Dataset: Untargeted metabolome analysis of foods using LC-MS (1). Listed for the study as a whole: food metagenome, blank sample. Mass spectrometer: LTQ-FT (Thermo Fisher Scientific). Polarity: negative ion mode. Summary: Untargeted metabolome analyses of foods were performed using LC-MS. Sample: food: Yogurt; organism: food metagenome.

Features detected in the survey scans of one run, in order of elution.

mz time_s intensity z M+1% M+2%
744.367 2379 6.8e5 1 34 6
872.425 2381 1.7e6 1 45 11
1003.496 2381 8.7e4 1 47 12
923.521 2384 4.4e4 1 42 12
1194.535 2389 4.4e4 1 61 22
788.404 2393 4.9e5 1 33 6
811.407 2393 4.2e4 2 95 -
626.257 2395 6.8e4 2 43 -
603.335 2400 4.0e6 1 28 4
846.357 2403 1.1e5 1 35 5
1138.571 2408 9.8e4 1 67 20
666.240 2411 6.8e4 2 52 -
929.358 2417 5.2e4 1 36 14
242.013 2417 4.4e4 1 12 3
875.436 2419 7.5e6 1 43 11
1118.461 2419 1.9e5 1 51 14
1004.508 2421 5.8e5 1 52 14
989.397 2425 8.8e4 1 41 12
794.845 2425 6.1e4 2 72 -
746.372 2428 1.1e7 1 40 9
969.440 2428 4.9e4 2 99 -
746.352 2430 5.6e4 1 30 14
431.251 2440 4.8e4 1 17 -
782.869 2442 6.4e4 2 79 -
769.358 2442 4.3e4 2 73 -
1056.562 2446 2.0e5 1 55 14
967.474 2448 1.1e5 1 70 36
1132.583 2448 8.5e4 1 54 17
967.451 2448 5.9e4 1 56 13
967.509 2451 1.1e7 1 50 14
1021.434 2451 6.2e4 1 42 18
1003.493 2451 4.7e4 1 46 -
967.547 2453 4.9e4 1 37 12
789.425 2463 1.3e5 1 32 7
1327.676 2463 1.2e5 1 80 36
787.331 2463 4.9e4 1 44 9
1004.029 2463 4.2e4 2 118 -
784.381 2465 9.4e5 2 90 -
807.384 2465 6.3e5 2 88 -
802.371 2465 4.7e4 2 82 -
